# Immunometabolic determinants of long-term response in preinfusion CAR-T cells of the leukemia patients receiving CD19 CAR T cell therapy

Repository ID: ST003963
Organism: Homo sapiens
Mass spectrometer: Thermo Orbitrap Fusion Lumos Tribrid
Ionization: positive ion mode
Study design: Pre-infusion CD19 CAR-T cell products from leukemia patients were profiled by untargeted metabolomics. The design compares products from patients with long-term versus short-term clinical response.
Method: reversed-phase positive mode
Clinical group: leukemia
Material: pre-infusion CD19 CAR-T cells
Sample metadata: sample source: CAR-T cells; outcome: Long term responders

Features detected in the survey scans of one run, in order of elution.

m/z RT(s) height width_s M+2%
221.0845 146 1.8e5 10 -
118.9426 146 9.4e5 8 -
131.0523 147 4.4e5 9 -
213.9226 147 2.3e5 28 -
299.0795 149 1.1e6 131 -
376.0959 149 1.9e5 33 -
227.2190 151 1.3e6 132 -
135.9453 151 1.1e6 6 -
374.0809 151 4.8e5 137 -
107.9504 151 3.6e5 129 -
430.0893 151 2.6e5 87 -
126.0549 151 5.5e5 5 -
184.9695 151 2.0e5 25 -
115.0501 152 4.7e5 22 -
137.1324 153 1.1e6 3 -
114.0549 153 5.8e5 15 -
116.9661 153 7.5e5 4 -
112.0392 153 2.6e5 148 -
135.9453 154 1.1e6 5 -
118.9426 154 9.2e5 18 -
102.9703 154 3.8e5 47 -
207.0316 155 2.9e5 114 -
225.0672 155 2.2e5 82 -
355.0959 155 1.7e5 11 -
140.0704 155 1.6e5 12 -
125.0363 156 6.5e5 10 -
113.0345 157 9.3e5 8 -
113.9636 157 6.2e5 40 -
131.0523 157 3.8e5 15 -
371.0657 158 1.8e5 23 -
125.0363 158 6.2e5 8 -
104.0421 159 7.8e5 2 -
105.0484 159 1.4e6 2 -
137.1324 160 1.3e6 12 -
181.0261 160 5.0e5 6 -
344.0276 160 2.0e5 8 -
285.0097 161 8.0e5 180 -
420.0739 161 7.1e5 8 -
145.0410 161 6.9e5 9 -
167.0228 161 6.2e5 9 -
221.9761 161 4.0e5 10 -
211.9916 161 3.7e5 8 -
178.2839 161 3.6e5 6 -
395.9988 161 2.8e5 9 -
194.9889 161 2.2e5 8 -
197.0271 161 2.2e5 11 -
274.9551 161 1.9e5 11 -
184.0277 161 1.7e5 11 -
202.0883 161 1.6e5 15 -
113.1072 161 6.9e5 11 -
289.0750 161 6.7e5 8 -
473.4413 161 2.3e5 43 -
371.1369 161 2.2e5 94 -
222.9839 162 9.4e5 10 -
113.0345 162 8.9e5 5 -
201.9906 162 6.3e5 9 -
207.0114 162 3.7e5 10 -
224.0682 162 3.1e5 5 -
212.9549 162 1.6e5 11 -
191.0340 162 4.0e5 9 -
287.0793 162 3.1e5 9 -
300.0620 163 1.2e6 132 -
299.0302 163 1.1e6 8 -
103.0359 163 8.5e5 8 -
307.0381 163 7.7e5 9 -
316.0328 163 7.6e5 9 -
185.0340 163 5.0e5 11 -
202.0007 163 4.3e5 8 -
183.0384 163 3.6e5 9 -
211.0330 163 3.1e5 10 -
305.0902 163 2.2e5 9 -
179.0166 163 6.5e5 11 -
267.0801 163 6.2e5 8 14
405.1094 163 5.4e5 8 -
202.9967 163 5.4e5 10 -
202.0325 163 2.5e5 9 -
311.0570 163 1.7e5 8 -
161.0057 164 1.6e5 10 -
301.0305 164 1.6e5 7 -
239.9866 165 4.7e5 10 -
136.0756 165 4.6e5 14 -
305.0405 165 1.8e5 9 -
235.9922 165 1.7e5 11 -
153.1274 165 1.3e6 183 -
520.1394 165 5.1e5 183 -
123.0441 165 3.5e5 20 -
381.0346 165 3.2e5 10 -
129.0546 165 2.4e5 99 -
138.0661 165 1.7e5 19 -
367.0457 165 1.6e5 10 -
165.0546 166 5.0e5 15 -
137.0790 166 1.9e5 22 -
431.0862 166 1.7e5 24 -
503.1076 166 4.1e5 187 -
164.9480 168 2.3e5 107 -
359.0285 169 4.5e5 180 -
135.9453 169 1.1e6 4 -
358.0676 169 9.7e5 180 -
130.0498 169 7.4e5 11 -
129.0658 169 5.9e5 25 -
228.2225 169 2.0e5 51 -
224.0682 170 3.4e5 4 -
359.0642 170 3.0e5 93 -
113.0345 171 9.9e5 21 -
135.9453 171 1.1e6 7 -
113.1072 171 5.9e5 4 -
113.9636 172 5.5e5 4 -
270.9753 172 1.6e5 27 -
137.1324 172 1.2e6 8 -
136.9531 173 4.3e5 78 -
143.0339 173 3.2e5 181 -
118.9426 174 1.0e6 12 -
130.0498 174 6.3e5 2 -
113.0232 174 3.5e5 121 -
135.1168 174 3.3e5 94 -
178.2851 174 3.0e5 5 -
117.0546 174 2.5e5 142 -
179.0704 174 1.6e5 86 -
113.1072 175 7.0e5 5 -
137.1324 176 1.2e6 4 -
130.0498 176 7.0e5 4 -
371.0792 176 4.7e5 46 -
129.1273 176 2.9e5 153 -
115.0865 177 5.0e5 69 -
114.0549 177 5.7e5 14 -
447.1180 177 5.6e5 182 -
129.0658 178 6.3e5 16 -
126.0549 178 5.3e5 9 -
115.0501 178 4.7e5 48 -
135.9453 178 1.1e6 2 -
138.0660 178 1.7e5 8 -
131.0523 179 4.1e5 12 -
137.0709 179 2.0e5 77 -
355.0958 179 1.7e5 5 -
116.9661 179 8.3e5 30 -
139.0501 179 4.4e5 25 -
137.1324 180 1.1e6 3 -
473.4463 180 1.8e5 2 -
375.0955 181 8.3e5 180 -
125.0363 182 6.4e5 18 -
140.0705 182 1.7e5 37 -
123.1168 182 3.2e5 14 -
322.0769 182 2.1e5 7 -
132.1018 183 1.1e6 2 -
125.0363 184 6.0e5 6 -
308.0819 184 2.4e5 4 -
285.0272 184 2.0e5 22 -
135.9453 186 1.2e6 3 -
116.9661 186 8.2e5 20 -
613.1588 186 3.0e5 8 -
182.9619 186 2.2e5 35 -
184.9857 186 1.9e5 71 -
146.9376 186 1.7e5 60 -
143.9590 186 1.6e5 42 -
113.0345 187 8.5e5 11 -
200.9724 187 4.3e5 135 -
226.0426 187 3.6e5 89 -
227.0399 187 2.8e5 124 -
228.0218 187 2.2e5 6 -
113.9636 188 5.7e5 29 -
202.0881 188 1.7e5 19 -
113.1072 189 6.7e5 11 -
118.9426 189 1.0e6 22 -
130.0498 190 6.5e5 21 -
125.0363 190 5.6e5 2 -
126.0549 191 5.6e5 11 -
188.0811 191 3.2e5 4 -
124.0757 193 8.4e5 8 -
110.0600 193 6.0e5 9 -
287.0084 193 4.3e5 8 -
142.0863 193 3.2e5 9 -
258.0553 193 2.3e5 6 -
232.0560 193 2.3e5 8 -
419.0934 193 1.9e5 5 -
224.0683 194 3.4e5 10 -
128.0706 194 3.4e5 35 -
419.1404 194 3.0e5 5 -
411.0851 194 2.4e5 5 -
473.4413 194 2.2e5 63 -
244.0494 194 2.0e5 8 -
600.2075 194 1.8e5 4 -
137.1324 194 1.2e6 15 -
127.0389 194 7.3e5 56 -
246.2329 194 4.8e5 131 -
413.1234 194 3.1e5 6 -
286.0096 194 2.0e5 83 -
226.0475 194 1.8e5 8 -
355.0441 194 1.8e5 5 -
189.0894 194 1.8e5 6 -
371.0656 194 1.7e5 28 -
242.0110 194 1.7e5 9 -
149.0234 195 1.9e5 151 -
122.0964 197 6.4e5 64 -
202.0885 197 1.7e5 21 -
286.9890 198 2.9e5 148 -
136.0215 199 2.0e5 191 -
135.9453 199 1.2e6 14 -
115.1117 199 2.2e5 130 -
132.1018 200 1.3e6 2 -
113.0345 200 8.7e5 7 -
126.0549 201 5.4e5 10 -
125.9862 201 4.5e5 87 -
184.9694 201 2.9e5 41 -
137.1324 201 1.2e6 9 -
144.0656 201 4.5e5 55 -
178.2837 201 3.2e5 6 -
159.0652 201 1.9e5 121 -
123.1168 202 3.4e5 25 -
127.0753 202 2.9e5 43 -
135.9453 202 1.1e6 7 -
125.0363 202 7.9e5 9 -
131.0523 202 4.1e5 31 -
235.1694 202 3.6e5 193 -
519.1388 203 1.0e6 186 -
113.0345 203 7.7e5 4 -
390.1122 203 2.8e5 4 -
133.1052 203 2.3e5 9 -
504.1083 203 2.2e5 23 -
448.1181 203 2.1e5 41 -
283.0305 204 1.1e6 180 -
227.0223 205 1.2e6 131 -
229.0016 205 7.1e5 131 -
125.0363 205 5.3e5 4 -
266.9983 205 2.0e5 111 -
355.0959 205 1.6e5 15 -
129.0658 206 5.6e5 8 -
224.0681 206 2.8e5 7 -
137.1324 208 1.2e6 4 -
124.0393 208 7.0e5 15 -
130.0498 208 7.5e5 7 -
126.0549 208 5.7e5 9 -
154.1308 208 1.7e5 60 -
134.9868 209 2.8e5 117 -
142.0499 209 2.6e5 185 -
125.0363 209 6.3e5 7 -
176.0918 209 5.5e5 9 -
116.9661 210 7.7e5 33 -
355.0439 211 1.6e5 8 -
114.0549 211 5.5e5 9 -
178.2835 211 3.4e5 3 -
137.1324 212 1.1e6 5 -
118.9426 212 9.6e5 10 -
371.0736 212 5.2e5 179 -
106.9919 213 2.5e5 74 -
137.1324 214 1.2e6 2 -
129.0658 214 5.7e5 5 -
593.1577 214 2.6e5 40 -
144.9612 214 2.2e5 74 -
371.1370 214 2.1e5 46 -
113.9636 215 5.7e5 10 -
113.0345 216 8.2e5 6 -
371.0657 216 1.7e5 6 -
137.1324 216 1.1e6 3 -
375.0776 218 3.5e5 150 -
613.1587 218 3.1e5 7 -
135.9453 218 1.1e6 5 -
301.0588 218 7.3e5 132 -
113.1072 218 6.7e5 30 -
308.0820 218 1.6e5 6 -
145.1336 219 2.9e5 211 -
269.9778 219 2.2e5 106 -
129.0658 219 5.8e5 11 -
284.0304 219 2.2e5 28 -
118.9426 220 9.1e5 11 -
124.0393 220 6.4e5 6 -
114.0549 220 5.2e5 10 -
139.0501 222 4.1e5 17 -
355.0439 222 1.7e5 10 -
130.0498 223 6.8e5 11 -
473.4441 224 2.2e5 11 -
137.0708 225 1.8e5 24 -
137.1324 226 1.1e6 3 -
124.0393 226 7.1e5 30 -
202.0887 226 1.6e5 12 -
118.9426 226 8.6e5 2 -
113.0345 226 8.0e5 10 -
153.9559 226 1.9e5 73 -
341.0523 226 1.9e5 84 -
131.0523 227 4.1e5 17 -
137.1324 229 1.3e6 5 -
115.0501 229 4.5e5 26 -
178.2856 229 2.8e5 5 -
371.0656 229 1.7e5 11 -
355.0958 229 1.6e5 20 -
141.1273 229 2.0e5 181 -
129.0658 230 5.2e5 5 -
224.0682 230 3.0e5 6 -
140.0706 230 1.7e5 34 -
135.9453 231 1.3e6 14 -
131.0523 231 3.9e5 23 -
127.0753 231 2.7e5 26 -
177.9562 231 2.6e5 44 -
113.0345 232 8.7e5 8 -
429.0888 232 6.3e5 183 -
118.9426 232 8.5e5 10 -
113.1072 232 5.7e5 5 -
114.0549 232 5.5e5 11 -
521.1370 232 3.2e5 149 -
137.1324 233 1.2e6 8 -
129.0658 234 5.6e5 10 -
135.9453 234 1.4e6 5 -
213.9226 235 2.8e5 43 -
473.4403 235 1.9e5 3 -
163.9402 236 1.0e6 72 -
178.2861 236 2.5e5 8 -
125.0363 237 6.5e5 28 -
148.9760 237 1.8e5 20 -
371.0657 237 1.7e5 7 -
355.0440 237 1.6e5 4 -
130.0498 237 7.2e5 8 -
152.0473 237 3.3e5 11 -
152.0567 238 1.4e6 3 -
559.1507 238 1.3e6 2 -
102.1277 238 1.1e6 2 -
284.0990 238 9.9e5 3 -
990.3491 238 8.9e5 3 -
108.0807 238 8.7e5 2 -
123.0804 238 7.2e5 3 -
603.2620 238 7.0e5 3 -
537.1682 238 6.6e5 3 -
113.1072 238 6.1e5 7 -
138.0912 238 5.9e5 3 -
130.0078 238 5.5e5 5 -
366.1330 238 5.1e5 3 -
1069.3775 238 3.4e5 3 -
307.0442 238 3.0e5 4 -
138.0427 238 2.9e5 3 -
118.1226 238 2.5e5 2 -
241.1548 238 2.3e5 3 -
172.9771 238 2.3e5 6 -
139.0865 238 2.0e5 6 -
364.8735 238 1.9e5 4 -
198.1601 238 1.8e5 2 -
909.3236 238 1.6e5 3 -
236.9389 238 1.6e5 19 -
123.0997 239 1.3e6 2 -
113.9636 239 1.2e6 4 -
166.1568 239 8.0e5 3 -
186.9564 239 6.7e5 8 -
182.9853 239 4.3e5 6 -
121.1576 239 4.1e5 3 -
122.0193 239 2.8e5 6 -
168.1599 239 2.7e5 3 -
114.9713 239 2.5e5 12 -
150.0142 239 2.2e5 5 -
158.0028 239 1.4e6 6 -
139.9821 239 8.0e5 6 -
128.9507 239 4.5e5 8 -
120.0236 239 4.0e5 8 -
156.1383 239 3.5e5 4 -
132.0035 239 3.4e5 4 -
130.9663 239 2.8e5 9 -
167.9770 239 1.9e5 8 -
992.8260 239 1.6e5 3 -
488.2353 241 7.0e5 3 -
148.0186 241 1.7e5 18 -
152.0706 242 5.7e5 9 -
113.1072 242 5.5e5 5 -
150.0914 242 5.4e5 8 -
188.0918 242 4.9e5 4 -
145.0353 242 4.3e5 8 -
123.0933 242 2.1e5 5 -
114.0549 243 5.0e5 5 -
121.0887 244 5.0e5 6 -
173.0784 244 3.3e5 4 -
151.0965 244 2.8e5 5 -
143.0396 244 2.5e5 7 -
152.1070 244 1.8e5 4 -
169.9772 244 1.7e5 11 -
125.0362 245 6.5e5 2 -
127.0389 246 4.3e5 11 -
460.1940 246 1.7e5 2 -
115.0865 247 5.3e5 5 -
113.0709 247 4.8e5 18 -
113.9636 249 8.2e5 9 -
129.1022 249 6.5e5 35 -
115.0865 249 5.7e5 3 -
114.0549 249 5.4e5 41 -
187.1078 249 4.1e5 82 -
160.1161 249 2.4e5 12 -
140.0705 249 1.7e5 16 -
113.1072 249 6.2e5 8 -
146.1540 249 2.3e5 3 -
380.1487 250 3.5e5 2 -
127.0865 251 1.4e6 7 -
105.0609 251 1.1e6 3 -
197.1033 251 8.2e5 40 -
115.0865 251 8.2e5 5 -
124.0392 251 7.8e5 7 -
113.0708 251 7.2e5 7 -
178.2853 251 7.1e5 4 -
173.0920 251 6.7e5 22 -
129.0658 251 6.4e5 26 -
116.0526 251 6.2e5 12 -
155.0815 251 6.1e5 229 -
130.0498 251 5.8e5 18 -
111.0552 251 5.6e5 11 -
145.0972 251 5.0e5 36 -
103.0497 251 5.0e5 3 -
201.0697 251 4.7e5 2 -
